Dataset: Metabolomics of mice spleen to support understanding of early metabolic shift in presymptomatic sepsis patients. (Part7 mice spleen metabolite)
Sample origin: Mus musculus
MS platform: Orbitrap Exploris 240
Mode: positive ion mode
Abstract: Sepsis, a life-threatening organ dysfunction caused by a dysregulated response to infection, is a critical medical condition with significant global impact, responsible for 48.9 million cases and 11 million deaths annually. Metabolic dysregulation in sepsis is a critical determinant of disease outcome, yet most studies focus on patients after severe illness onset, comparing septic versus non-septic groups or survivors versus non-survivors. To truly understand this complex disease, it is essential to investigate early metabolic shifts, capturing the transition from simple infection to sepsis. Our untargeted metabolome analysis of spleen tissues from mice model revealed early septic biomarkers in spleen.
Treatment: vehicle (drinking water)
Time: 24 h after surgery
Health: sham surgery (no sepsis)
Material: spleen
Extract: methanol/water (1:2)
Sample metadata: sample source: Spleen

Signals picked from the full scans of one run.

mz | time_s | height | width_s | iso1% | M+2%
652.412 | 412 | 8.4e5 | 3 | - | -
683.729 | 412 | 7.9e5 | 3 | 96 | -
655.878 | 412 | 7.0e5 | 3 | 69 | -
444.318 | 412 | 5.8e5 | 3 | - | -
194.115 | 412 | 5.7e5 | 4 | - | -
786.853 | 412 | 4.5e5 | 3 | - | -
109.101 | 412 | 3.6e5 | 9 | - | -
773.907 | 413 | 2.5e6 | 3 | 9 | -
316.166 | 413 | 2.1e6 | 3 | - | -
773.657 | 413 | 1.5e6 | 3 | 151 | -
774.409 | 413 | 1.1e6 | 3 | - | -
656.046 | 413 | 7.2e5 | 3 | - | -
619.528 | 413 | 6.8e5 | 3 | - | -
564.642 | 413 | 6.3e5 | 3 | 103 | -
619.325 | 413 | 5.9e5 | 3 | - | -
787.053 | 413 | 4.3e5 | 3 | - | -
846.460 | 413 | 4.0e5 | 3 | 121 | -
787.254 | 413 | 4.0e5 | 3 | - | -
619.127 | 413 | 3.7e5 | 3 | - | -
656.380 | 413 | 3.5e5 | 3 | - | -
655.711 | 413 | 2.7e5 | 3 | - | -
267.132 | 414 | 2.0e6 | 3 | - | -
200.128 | 414 | 1.6e6 | 3 | - | -
352.166 | 414 | 8.6e5 | 3 | - | -
581.353 | 414 | 7.9e5 | 3 | 48 | -
245.150 | 414 | 5.0e5 | 3 | - | -
488.636 | 414 | 4.9e5 | 3 | - | -
364.224 | 414 | 4.7e5 | 3 | - | -
686.884 | 414 | 4.0e5 | 3 | - | -
727.383 | 414 | 3.9e5 | 3 | - | -
547.266 | 414 | 1.3e6 | 3 | 35 | -
331.163 | 414 | 1.2e6 | 3 | - | -
564.282 | 414 | 1.0e6 | 3 | 36 | -
274.137 | 414 | 7.6e5 | 3 | - | -
411.200 | 414 | 4.0e5 | 3 | - | -
747.231 | 414 | 2.9e5 | 3 | - | -
608.681 | 415 | 2.0e6 | 3 | 124 | -
696.439 | 415 | 5.9e5 | 3 | - | -
548.327 | 415 | 5.0e5 | 4 | 56 | -
348.723 | 415 | 4.9e5 | 3 | - | -
228.232 | 415 | 4.6e5 | 3 | - | -
357.236 | 415 | 3.9e5 | 3 | - | -
185.165 | 415 | 3.9e5 | 3 | - | -
658.382 | 415 | 3.5e5 | 2 | - | -
599.354 | 415 | 2.8e5 | 3 | - | -
511.347 | 416 | 2.3e6 | 3 | - | -
283.142 | 416 | 1.6e6 | 3 | - | -
72.081 | 416 | 1.2e6 | 3 | - | -
848.229 | 416 | 8.5e5 | 3 | - | -
589.290 | 416 | 7.2e5 | 2 | - | -
848.429 | 416 | 7.2e5 | 3 | - | -
825.223 | 416 | 6.6e5 | 3 | - | -
674.404 | 416 | 6.3e5 | 3 | 57 | -
848.026 | 416 | 6.2e5 | 3 | - | -
373.245 | 416 | 2.9e5 | 4 | - | -
865.835 | 416 | 1.7e6 | 3 | - | -
865.635 | 416 | 1.6e6 | 3 | - | -
842.629 | 416 | 1.6e6 | 3 | - | -
865.434 | 416 | 1.4e6 | 3 | 20 | -
842.829 | 416 | 1.3e6 | 3 | - | -
842.427 | 416 | 1.1e6 | 3 | - | -
843.030 | 416 | 9.9e5 | 3 | - | -
866.036 | 416 | 9.8e5 | 3 | - | -
731.723 | 416 | 7.1e5 | 3 | 110 | -
842.230 | 416 | 7.0e5 | 3 | 79 | -
702.361 | 416 | 6.1e5 | 3 | - | -
721.364 | 416 | 6.0e5 | 4 | 108 | -
865.233 | 416 | 6.0e5 | 3 | - | -
679.346 | 416 | 5.7e5 | 3 | 54 | -
825.423 | 416 | 4.7e5 | 3 | - | -
825.022 | 416 | 4.7e5 | 3 | - | -
701.327 | 416 | 4.5e5 | 4 | - | -
702.191 | 416 | 4.3e5 | 3 | 127 | -
721.200 | 416 | 4.3e5 | 3 | 182 | -
408.251 | 416 | 3.3e5 | 3 | - | -
298.163 | 416 | 2.7e5 | 3 | - | -
608.324 | 417 | 1.8e6 | 3 | - | -
766.925 | 417 | 1.7e6 | 3 | - | -
750.862 | 417 | 1.6e6 | 4 | 97 | -
767.175 | 417 | 1.6e6 | 3 | - | -
613.741 | 417 | 1.4e6 | 3 | - | -
365.147 | 417 | 1.3e6 | 3 | - | -
765.147 | 417 | 1.3e6 | 3 | - | -
276.180 | 417 | 1.1e6 | 3 | - | -
613.942 | 417 | 1.0e6 | 3 | - | -
613.541 | 417 | 1.0e6 | 3 | - | -
766.673 | 417 | 9.3e5 | 3 | - | -
614.142 | 417 | 8.5e5 | 3 | - | -
500.910 | 417 | 7.9e5 | 4 | 86 | -
773.131 | 417 | 7.4e5 | 3 | - | -
767.426 | 417 | 7.0e5 | 3 | - | -
379.249 | 417 | 6.1e5 | 3 | - | -
294.179 | 417 | 5.1e5 | 3 | - | -
227.175 | 417 | 4.2e5 | 3 | - | -
370.736 | 417 | 4.0e5 | 2 | - | -
498.804 | 417 | 3.9e5 | 5 | 60 | -
614.343 | 417 | 3.7e5 | 4 | - | -
784.654 | 418 | 2.4e6 | 3 | 145 | -
607.723 | 418 | 2.1e6 | 3 | 18 | -
529.921 | 418 | 1.6e6 | 3 | 77 | -
764.896 | 418 | 7.1e5 | 3 | 147 | -
608.525 | 418 | 6.8e5 | 3 | - | -
628.125 | 418 | 5.8e5 | 3 | - | -
765.649 | 418 | 5.3e5 | 3 | - | -
772.880 | 418 | 5.1e5 | 3 | 126 | -
805.368 | 418 | 4.7e5 | 3 | 87 | -
453.344 | 418 | 4.7e5 | 3 | - | -
811.103 | 418 | 4.4e5 | 3 | - | -
478.266 | 418 | 4.3e5 | 3 | - | -
84.462 | 418 | 3.8e5 | 3 | - | -
628.325 | 418 | 3.6e5 | 3 | - | -
115.075 | 418 | 3.5e5 | 3 | - | -
811.227 | 418 | 2.8e5 | 4 | - | -
247.111 | 418 | 2.5e6 | 3 | - | -
713.127 | 418 | 2.4e6 | 3 | 50 | -
415.292 | 418 | 2.2e6 | 3 | - | -
712.877 | 418 | 1.6e6 | 3 | 141 | -
180.102 | 418 | 1.3e6 | 3 | - | -
437.274 | 418 | 8.6e5 | 3 | - | -
570.904 | 418 | 7.9e5 | 2 | - | -
570.703 | 418 | 7.6e5 | 3 | - | -
933.346 | 418 | 5.1e5 | 3 | - | -
950.499 | 418 | 4.4e5 | 3 | - | -
933.523 | 418 | 4.1e5 | 3 | - | -
570.502 | 418 | 3.9e5 | 3 | - | -
688.735 | 418 | 3.7e5 | 3 | - | -
950.836 | 418 | 3.6e5 | 3 | - | -
231.135 | 418 | 3.2e5 | 4 | - | -
317.126 | 418 | 2.7e5 | 3 | - | -
682.336 | 419 | 1.1e6 | 3 | 73 | -
219.063 | 419 | 9.5e5 | 3 | - | -
536.337 | 419 | 8.3e5 | 3 | - | -
401.262 | 419 | 7.4e5 | 3 | - | -
179.070 | 419 | 5.7e5 | 3 | - | -
933.403 | 419 | 3.3e5 | 3 | - | -
231.170 | 419 | 2.9e5 | 3 | - | -
687.502 | 420 | 1.8e6 | 3 | - | -
777.411 | 420 | 1.7e6 | 3 | 50 | -
500.344 | 420 | 1.5e6 | 3 | - | -
320.207 | 420 | 1.4e6 | 3 | - | -
802.664 | 420 | 1.3e6 | 3 | 57 | -
763.422 | 420 | 1.3e6 | 3 | 59 | -
777.160 | 420 | 1.3e6 | 3 | 125 | -
610.938 | 420 | 9.8e5 | 3 | - | -
763.170 | 420 | 9.3e5 | 3 | 128 | -
802.416 | 420 | 7.9e5 | 3 | 144 | -
610.738 | 420 | 7.2e5 | 3 | - | -
611.139 | 420 | 6.5e5 | 3 | - | -
679.119 | 420 | 6.0e5 | 3 | 43 | -
622.331 | 420 | 5.4e5 | 3 | - | -
611.340 | 420 | 5.1e5 | 3 | - | -
622.131 | 420 | 5.1e5 | 5 | - | -
678.867 | 420 | 4.7e5 | 4 | 106 | -
381.211 | 420 | 4.2e5 | 3 | - | -
621.929 | 420 | 4.1e5 | 5 | - | -
819.858 | 420 | 3.7e5 | 3 | - | -
436.209 | 420 | 3.6e5 | 3 | - | -
642.534 | 420 | 3.4e5 | 3 | - | -
820.106 | 420 | 5.3e5 | 3 | - | -
820.229 | 420 | 4.1e5 | 3 | - | -
324.190 | 420 | 3.7e5 | 3 | - | -
277.128 | 420 | 3.5e5 | 3 | - | -
514.371 | 420 | 3.4e5 | 3 | - | -
729.095 | 420 | 3.3e5 | 5 | - | -
113.060 | 421 | 2.6e6 | 3 | - | -
462.568 | 421 | 2.0e6 | 3 | 89 | -
874.971 | 421 | 1.6e6 | 3 | 106 | -
318.181 | 421 | 1.5e6 | 3 | - | -
219.123 | 421 | 1.2e6 | 3 | - | -
423.275 | 421 | 9.5e5 | 3 | 41 | -
692.115 | 421 | 8.0e5 | 3 | - | -
801.385 | 421 | 7.9e5 | 4 | 84 | -
227.212 | 421 | 6.1e5 | 3 | - | -
81.930 | 421 | 6.0e5 | 2 | - | -
727.754 | 421 | 4.4e5 | 3 | 130 | -
783.470 | 421 | 4.4e5 | 3 | 114 | -
704.339 | 421 | 4.4e5 | 3 | 104 | -
530.830 | 421 | 3.8e5 | 3 | - | -
720.307 | 421 | 3.1e5 | 3 | - | -
197.079 | 421 | 2.8e5 | 3 | - | -
195.099 | 421 | 2.6e5 | 3 | - | -
922.484 | 421 | 2.6e5 | 3 | - | -
747.856 | 422 | 2.0e6 | 3 | 85 | -
659.551 | 422 | 1.6e6 | 3 | - | -
659.351 | 422 | 1.6e6 | 3 | - | -
659.751 | 422 | 1.1e6 | 3 | - | -
659.151 | 422 | 1.1e6 | 3 | - | -
763.823 | 422 | 1.0e6 | 3 | 70 | -
81.875 | 422 | 9.8e5 | 3 | - | -
747.420 | 422 | 9.7e5 | 3 | - | -
747.621 | 422 | 9.3e5 | 3 | - | -
747.220 | 422 | 9.1e5 | 3 | - | -
691.864 | 422 | 8.0e5 | 3 | 58 | -
733.013 | 422 | 5.8e5 | 2 | - | -
691.614 | 422 | 5.8e5 | 3 | - | -
819.978 | 422 | 5.3e5 | 5 | 65 | -
733.414 | 422 | 4.7e5 | 3 | - | -
659.952 | 422 | 4.5e5 | 3 | - | -
346.234 | 422 | 4.5e5 | 5 | - | -
549.627 | 422 | 4.3e5 | 3 | - | -
